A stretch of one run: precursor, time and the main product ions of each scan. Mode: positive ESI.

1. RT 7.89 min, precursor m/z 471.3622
471.3646 [100] 453.3366 [27] 454.3400 [8] 383.3257 [6] 425.3395 [6]

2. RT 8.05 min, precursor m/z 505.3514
505.3495 [100] 502.3801 [11] 128.9511 [7] 503.3325 [5]

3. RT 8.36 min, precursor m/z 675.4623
675.4680 [100] 672.4359 [28] 673.4523 [14] 672.9382 [5]

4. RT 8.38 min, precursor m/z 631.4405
631.4409 [100] 628.4548 [3]

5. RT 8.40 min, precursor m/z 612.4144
612.4164 [100] 609.3394 [25] 610.3427 [9] 283.2567 [5] 133.1006 [5]

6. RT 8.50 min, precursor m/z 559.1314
559.1323 [100] 557.4017 [3]

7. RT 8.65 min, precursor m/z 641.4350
641.4409 [100] 283.2667 [7] 639.4514 [4]

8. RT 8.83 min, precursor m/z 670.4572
670.4592 [100] 670.4014 [3]

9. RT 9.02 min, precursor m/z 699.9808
699.9798 [100] 184.0736 [14] 184.8853 [9] 446.7102 [4]

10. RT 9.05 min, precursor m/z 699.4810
699.4789 [100] 184.0713 [8]

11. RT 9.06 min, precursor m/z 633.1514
633.1496 [100] 356.0689 [2] 355.0726 [2] 357.0587 [2] 373.1021 [2] 281.0480 [1] 223.0567 [1]

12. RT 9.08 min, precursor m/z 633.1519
633.1517 [100] 357.0661 [3] 355.0657 [2] 225.0607 [2] 223.0606 [1] 356.0715 [1] 207.0274 [1] 285.0103 [1] 267.9994 [1] 73.0439 [1]

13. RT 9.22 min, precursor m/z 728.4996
728.5005 [100] 728.9381 [4]

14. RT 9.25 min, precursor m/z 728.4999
728.5007 [100] 542.4918 [2]

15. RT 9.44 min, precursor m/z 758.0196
758.0228 [100] 184.0710 [35]

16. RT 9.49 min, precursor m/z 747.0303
184.0717 [100] 505.3340 [13] 447.2992 [11] 679.4678 [10] 563.3789 [10] 186.1236 [6] 175.1311 [6] 390.2509 [6] 284.8083 [6] 445.2686 [5]

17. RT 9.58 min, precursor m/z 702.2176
355.0691 [100] 223.0615 [45] 356.0664 [37] 281.0472 [35] 429.0880 [32] 359.0273 [31] 299.0590 [26] 266.9979 [25] 357.0634 [25] 371.1009 [23]

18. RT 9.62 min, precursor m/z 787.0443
184.0715 [100] 787.0445 [66] 605.5554 [5] 185.0724 [5] 785.5271 [4] 284.8098 [4] 81.0288 [2] 186.0762 [2] 342.7610 [2]

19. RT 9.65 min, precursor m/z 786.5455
786.5411 [100] 184.0713 [72] 605.5579 [3] 185.0753 [3] 284.8073 [2] 86.0942 [2] 190.9030 [2] 603.5299 [1]

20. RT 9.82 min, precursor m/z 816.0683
816.0649 [100] 184.0724 [13] 814.5535 [8] 124.9959 [3]

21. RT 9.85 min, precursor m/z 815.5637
815.5657 [100] 184.0725 [12]

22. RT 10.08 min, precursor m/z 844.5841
844.5839 [100] 186.1199 [1] 190.8999 [1]

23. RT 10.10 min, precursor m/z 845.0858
845.0878 [100] 843.5762 [10] 337.1007 [2]

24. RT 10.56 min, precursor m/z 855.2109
855.2079 [100] 357.0707 [29] 356.0714 [25] 355.0697 [23] 359.0274 [21] 281.0492 [14] 371.1002 [12] 431.0818 [11] 358.0663 [10] 299.0568 [10]

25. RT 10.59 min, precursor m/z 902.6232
902.6265 [100]

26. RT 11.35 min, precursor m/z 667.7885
667.7889 [100] 117.9560 [3]

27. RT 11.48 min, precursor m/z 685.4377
685.4381 [100]

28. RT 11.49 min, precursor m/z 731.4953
687.4453 [100] 686.4417 [24] 688.4468 [21] 226.9494 [12] 135.0000 [8] 69.0422 [6] 687.3540 [4]

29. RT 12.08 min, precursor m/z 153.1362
153.1359 [100] 96.0781 [13] 98.0805 [6] 112.0966 [4] 125.0988 [4] 111.0890 [4]

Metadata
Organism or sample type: Homo sapiens
MS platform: maXis
Run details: method: C18 RP-UHPLC, positive, Bruker maXis Impact; clinical group: pregnant; treatment: before probiotic supplement; material: vaginal swab
Study: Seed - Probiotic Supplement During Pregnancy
